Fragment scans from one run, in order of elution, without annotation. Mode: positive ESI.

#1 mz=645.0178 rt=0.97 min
80.946	12
270.037	28
409.904	12
426.785	17
446.052	17
459.258	18
460.946	13
476.885	15
505.334	14
510.739	13
521.457	25
528.767	14
576.750	16
579.980	22
596.151	11
641.497	16
645.010	100

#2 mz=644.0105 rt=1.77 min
184.063	11
248.920	9
311.063	13
327.033	6
337.113	5
343.855	6
357.237	6
377.399	10
380.911	5
417.024	7
422.803	11
425.092	7
442.217	7
448.845	7
459.499	14
514.834	13
515.064	9
526.422	10
550.111	10
552.406	6
559.933	11
603.034	8
622.609	7
637.051	7
644.012	100

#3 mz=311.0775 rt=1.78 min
174.044	20
179.050	18
193.065	18
201.044	21
227.071	13
232.936	14
252.978	33
253.068	100
263.878	17
264.285	13
269.067	14
274.085	18
281.901	15
291.075	40
305.056	25
306.934	12
309.127	14
309.207	17

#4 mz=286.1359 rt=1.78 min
87.045	11
89.058	18
100.048	3
103.039	100
103.077	14
104.045	8
104.080	12
119.068	6
133.010	5
139.005	3
144.073	7
147.064	12
148.072	8
163.097	6
165.111	5
177.043	4
192.095	8
195.204	4
205.105	4
221.103	64
222.108	41
223.080	3
223.109	4
224.104	5
229.953	3
231.084	63
239.090	3
247.054	4
248.045	7
267.060	5
267.107	12
268.111	33
269.113	5
271.078	5
279.308	4
284.138	4

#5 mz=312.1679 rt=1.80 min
81.072	12
109.104	20
125.060	14
137.138	25
149.060	14
175.091	12
178.025	24
207.046	32
221.102	14
253.067	100
254.059	18
257.067	14

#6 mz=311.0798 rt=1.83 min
121.034	15
135.021	11
199.046	10
219.059	10
224.144	9
227.016	8
233.059	8
241.038	11
245.830	7
246.115	8
252.057	9
253.072	100
254.070	18
259.943	12
272.816	8
276.995	9
288.159	11
291.068	37
292.077	8
309.133	7

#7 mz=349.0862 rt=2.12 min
100.991	5
140.847	6
144.990	3
151.031	4
153.123	3
159.030	6
171.942	4
173.006	3
177.043	12
189.043	4
200.074	3
205.030	4
207.055	8
223.000	4
259.085	4
260.117	5
279.063	3
291.065	7
321.111	3
325.008	3
346.984	3
349.084	100

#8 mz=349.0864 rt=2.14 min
83.091	2
133.016	5
151.027	1
157.018	3
158.025	2
161.016	2
163.030	1
169.041	2
175.038	2
177.046	3
187.023	2
189.044	4
195.059	4
203.057	2
205.039	1
207.056	2
216.106	2
221.068	11
222.078	2
231.054	2
239.077	3
244.923	1
246.142	2
247.051	2
251.012	2
265.095	2
277.122	3
282.027	2
285.949	2
291.078	11
292.084	3
305.093	2
331.021	2
331.172	2
347.174	2
349.085	100

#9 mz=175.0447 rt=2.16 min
86.975	1
98.013	2
107.016	1
111.022	2
111.125	1
111.979	1
113.033	1
122.016	1
125.005	1
126.045	8
129.031	3
130.032	1
132.979	1
133.034	7
136.022	2
137.013	1
141.967	1
142.040	3
145.019	1
146.042	16
150.992	1
151.025	1
151.938	1
155.047	19
156.048	1
163.032	1
164.824	1
170.006	1
175.044	100

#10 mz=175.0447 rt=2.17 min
75.046	1
88.986	1
98.012	1
100.014	1
103.044	1
104.031	1
106.989	1
108.019	1
113.036	1
114.972	1
115.003	1
120.023	1
124.023	1
126.046	3
133.033	9
134.033	1
135.050	2
136.023	2
137.158	1
140.851	1
142.041	2
146.041	25
155.046	21
157.883	1
163.027	2
164.125	1
171.002	1
171.024	1
175.044	100

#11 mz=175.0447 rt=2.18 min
107.020	1
108.913	1
111.020	1
114.970	1
126.043	3
133.033	3
138.055	1
142.037	2
146.042	14
146.141	1
146.192	1
152.044	1
155.046	15
161.049	1
175.044	100

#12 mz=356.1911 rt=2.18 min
80.947	8
91.052	12
103.077	13
120.061	9
120.078	12
121.028	11
142.941	9
153.982	12
183.074	13
189.871	12
207.046	14
208.037	14
213.012	12
215.995	9
234.069	12
265.134	19
267.022	15
280.927	9
297.004	12
297.092	100
311.127	7
320.081	15
331.004	7
333.028	13
335.059	13
335.093	20
336.094	12
337.154	16
341.206	9
353.107	7
356.194	56

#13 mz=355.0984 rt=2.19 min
119.087	4
147.073	7
151.983	5
153.969	5
162.996	4
163.102	5
164.076	7
168.981	7
178.103	5
191.090	5
206.940	4
221.038	3
223.060	4
225.114	6
228.877	5
230.098	6
242.042	4
257.243	3
265.129	4
273.166	5
294.044	5
295.036	5
297.091	32
298.099	4
302.990	5
311.815	4
312.138	4
312.973	4
327.863	4
330.994	23
332.987	7
335.095	9
336.160	5
336.349	5
338.181	5
355.099	100

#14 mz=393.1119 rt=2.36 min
86.985	1
125.043	1
145.016	1
151.028	1
159.035	2
161.015	2
163.030	4
164.032	1
177.044	3
178.051	2
181.039	2
189.045	1
195.053	1
203.060	2
207.055	1
220.066	1
221.071	5
223.063	1
225.061	1
231.055	1
233.070	3
239.086	2
245.069	1
247.044	1
247.088	3
251.081	4
263.082	1
265.102	2
266.098	1
271.117	1
277.090	2
291.073	1
315.055	1
335.101	11
373.058	1
393.111	100

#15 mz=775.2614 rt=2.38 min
133.061	2
209.067	2
231.019	2
297.065	2
305.050	3
319.141	2
341.117	3
359.122	3
377.139	23
378.141	3
386.731	2
399.082	3
399.127	24
400.138	3
404.082	2
417.093	5
421.106	100
422.067	3
422.115	9
423.102	3
465.171	3
517.140	2
526.548	2
562.029	3
567.082	3
593.131	3
607.101	2
640.661	2
644.009	2
735.761	3
755.259	3
759.711	3
762.802	2
772.168	2
772.267	3
775.262	22

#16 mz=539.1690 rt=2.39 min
156.076	8
171.018	7
177.033	4
182.087	5
223.065	6
227.067	7
230.081	6
239.083	6
244.987	9
267.031	6
268.980	5
277.103	11
280.937	7
306.100	5
325.129	5
375.191	6
376.207	6
419.220	8
420.214	5
425.017	6
438.226	4
439.233	6
478.189	6
480.081	5
484.980	4
491.989	7
500.232	8
507.826	7
509.226	5
531.664	6
532.014	7
536.212	5
536.244	5
537.152	8
537.199	5
539.174	100

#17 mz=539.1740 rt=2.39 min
95.087	4
103.073	4
125.055	4
162.094	5
193.100	5
202.123	4
221.141	5
233.974	3
239.082	4
269.150	5
316.099	5
328.206	5
329.834	5
334.049	4
358.106	4
361.160	8
373.047	5
377.188	8
378.940	3
381.022	4
381.224	9
393.138	5
397.148	5
404.994	5
406.727	4
419.225	6
421.124	5
440.242	4
467.790	4
469.523	5
477.114	4
479.212	6
492.767	5
537.093	3
537.156	7
539.174	100

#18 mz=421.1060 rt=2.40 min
107.087	7
151.021	9
160.073	7
205.098	6
216.998	7
231.019	8
275.053	12
293.095	5
299.104	8
323.099	16
343.142	7
349.189	12
358.965	8
363.106	10
373.066	8
376.124	7
378.197	6
390.166	5
401.172	8
402.163	8
405.166	7
416.094	6
419.146	6
421.109	100

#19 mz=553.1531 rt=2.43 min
187.083	5
193.157	5
205.044	4
222.110	4
235.109	7
239.084	5
253.008	6
348.161	7
348.966	5
368.948	5
381.049	6
391.191	4
426.720	4
435.026	5
437.067	6
453.206	4
456.944	5
467.972	7
472.187	6
473.195	100
474.211	26
475.200	4
478.174	5
479.221	5
510.219	6
518.224	5
524.771	4
530.591	7
539.195	4
553.156	27

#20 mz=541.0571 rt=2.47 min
108.044	2
156.012	55
157.016	3
271.032	100
272.037	15
273.030	5

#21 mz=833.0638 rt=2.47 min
293.015	100
294.018	21
295.011	7
311.026	6
563.041	12
564.042	6
565.036	5

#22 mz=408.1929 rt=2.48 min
349.183	54
350.188	11
408.193	100

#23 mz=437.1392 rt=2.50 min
145.021	1
163.029	1
177.044	3
178.053	1
181.040	1
189.040	1
195.057	2
203.062	1
207.054	1
208.059	1
221.072	2
222.022	1
222.079	1
233.068	1
247.083	1
250.060	1
251.081	3
265.096	2
277.096	4
278.103	1
281.077	1
291.076	1
291.111	1
295.106	1
321.124	1
335.094	1
335.139	1
375.143	1
377.138	1
379.128	11
380.128	2
381.100	1
393.144	2
419.128	2
435.144	2
437.138	100

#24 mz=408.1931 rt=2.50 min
349.184	58
350.189	6
408.191	100

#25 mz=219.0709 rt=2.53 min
100.970	1
103.037	1
104.012	1
120.023	1
126.044	3
130.049	2
133.015	4
136.020	1
139.051	8
142.049	1
143.001	1
145.017	1
146.042	11
146.161	1
147.042	1
148.058	6
149.060	1
150.989	1
151.030	1
152.059	2
155.046	6
159.048	4
159.208	1
161.065	16
163.028	1
164.972	1
168.031	2
168.056	18
177.044	2
181.061	7
189.043	1
190.069	28
190.949	1
196.063	1
207.057	2
219.071	100

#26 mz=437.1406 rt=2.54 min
135.022	1
137.100	1
146.060	1
156.044	1
159.032	1
177.163	1
189.041	2
195.054	1
201.085	1
204.065	1
206.080	1
207.052	4
207.757	1
208.052	1
221.035	1
221.069	3
225.060	1
233.063	1
247.090	1
251.079	3
265.102	1
273.092	1
277.089	3
279.015	1
291.094	1
294.166	1
333.892	1
335.146	1
349.001	1
379.134	3
380.135	1
393.135	1
396.928	1
398.150	1
435.221	5
437.139	100

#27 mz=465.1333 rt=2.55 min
84.042	4
135.113	6
174.079	5
206.938	6
210.094	4
229.075	5
241.866	5
242.066	5
247.044	5
251.051	7
253.122	5
254.028	5
275.026	6
275.056	9
302.954	4
330.181	5
353.031	5
358.174	5
363.176	4
367.136	4
389.100	4
393.975	6
405.653	6
407.854	4
419.100	7
421.139	5
431.681	5
432.181	5
432.893	5
447.180	6
449.222	9
462.119	10
462.958	6
463.152	5
463.205	5
465.131	100

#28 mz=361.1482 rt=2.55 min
89.059	8
161.100	7
163.113	6
218.093	7
218.966	5
235.968	8
237.007	6
245.100	6
264.963	8
274.000	9
276.926	8
294.066	7
298.034	7
303.136	17
318.053	6
318.085	7
329.834	5
332.139	8
337.017	9
357.085	8
359.132	8
359.235	9
361.146	100

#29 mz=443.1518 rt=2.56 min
185.124	2
207.023	2
229.051	2
233.055	4
279.136	2
281.108	2
282.902	3
284.111	2
287.144	2
289.021	3
294.991	3
301.130	3
317.160	2
323.049	2
323.172	2
337.147	2
339.066	3
341.135	3
351.026	3
355.845	2
362.861	2
367.137	2
371.130	3
373.159	2
385.102	6
385.145	37
386.148	8
387.153	2
389.110	2
398.678	2
399.132	3
401.318	3
403.010	2
423.149	3
437.144	3
443.151	100

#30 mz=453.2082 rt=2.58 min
97.068	3
117.960	3
156.888	3
173.077	3
173.133	2
207.046	3
224.981	3
278.133	2
320.152	2
340.228	2
354.122	2
363.161	21
366.057	2
391.123	3
393.207	12
409.998	3
413.196	3
428.109	2
428.130	2
448.413	2
451.216	100
451.359	2

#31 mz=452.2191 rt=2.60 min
393.211	58
394.212	9
452.219	100

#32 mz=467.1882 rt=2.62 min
349.185	5
407.189	19
408.192	4
465.194	100

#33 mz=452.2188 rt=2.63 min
349.183	3
393.210	53
394.214	11
452.219	100

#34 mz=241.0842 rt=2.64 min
104.031	1
111.021	1
115.010	2
126.044	4
130.047	1
133.016	3
139.052	6
142.041	2
145.013	1
146.042	10
148.059	3
151.028	2
152.055	1
155.046	5
159.025	2
159.050	10
161.065	13
163.029	5
168.055	24
174.075	2
175.074	2
177.057	4
181.033	2
181.062	13
183.080	9
189.041	2
190.068	14
191.068	2
195.050	1
203.075	10
207.054	4
212.080	13
218.080	8
221.067	1
239.081	1
241.084	100

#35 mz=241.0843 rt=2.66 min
77.058	1
96.119	2
107.015	1
117.038	2
126.043	4
132.045	1
133.031	4
134.951	1
135.047	1
139.052	5
140.053	2
145.019	3
146.041	10
147.049	2
148.058	3
155.045	8
159.049	9
161.065	18
162.067	1
163.029	4
168.055	21
174.078	1
177.060	3
179.108	2
181.043	1
181.064	9
183.081	5
190.068	16
195.052	1
203.075	16
207.053	4
212.083	15
213.085	3
218.079	8
221.072	3
241.085	100

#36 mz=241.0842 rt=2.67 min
109.100	3
119.071	4
126.049	7
135.053	3
139.055	22
145.019	6
146.043	11
155.048	24
155.070	4
158.995	3
159.049	4
161.064	17
163.118	4
165.092	3
168.057	18
174.072	4
178.049	3
179.098	6
181.064	23
182.021	3
183.080	12
189.048	6
190.067	15
194.941	3
203.074	11
204.079	3
205.878	3
207.104	3
212.081	22
214.078	5
222.886	3
223.107	4
223.134	3
224.201	3
225.106	4
241.084	100

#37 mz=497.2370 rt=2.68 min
139.040	6
153.131	4
174.063	5
193.023	5
200.174	5
215.067	5
222.022	6
225.076	4
235.104	6
250.041	4
253.071	5
256.285	4
263.056	4
265.098	5
293.092	4
300.028	4
303.095	9
321.049	4
333.009	6
337.180	4
350.067	5
356.410	4
389.237	4
394.084	4
407.182	7
427.107	4
427.966	6
429.132	6
452.132	10
476.138	5
476.664	6
495.082	4
495.239	45
495.422	4
495.483	7
497.234	100

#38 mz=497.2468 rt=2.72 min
437.236	11
438.242	3
495.242	100
497.245	5

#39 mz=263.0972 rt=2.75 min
103.038	3
133.017	3
139.032	1
139.053	5
146.042	13
148.055	1
152.060	2
155.048	2
159.049	11
161.065	8
163.029	2
168.054	14
169.056	1
174.073	1
177.007	1
177.044	3
181.041	2
181.064	11
183.078	5
189.045	1
190.069	7
195.057	2
196.090	2
203.077	15
205.091	3
207.054	2
212.082	5
221.071	3
222.075	1
225.089	12
226.094	1
234.095	9
235.095	2
240.097	4
251.083	3
263.098	100

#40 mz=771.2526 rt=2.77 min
87.043	5
103.040	49
104.018	5
117.089	5
129.092	5
133.088	7
147.064	22
156.011	36
163.091	5
177.118	7
191.094	14
209.142	6
235.094	5
235.117	11
251.151	4
253.130	5
256.092	5
263.162	5
279.147	8
285.020	51
286.029	7
286.961	5
287.034	6
404.973	4
441.094	6
457.865	5
459.242	6
467.037	6
480.117	8
485.708	5
487.245	100
488.238	37
489.242	19
592.999	5
603.967	6
728.993	5

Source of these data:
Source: Homo sapiens
Mass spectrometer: maXis impact HD
Method: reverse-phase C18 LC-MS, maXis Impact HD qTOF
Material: stool (fecal swab)
Extract: 90% ethanol-water
Study: American Gut Phase 1 - Metabolomics
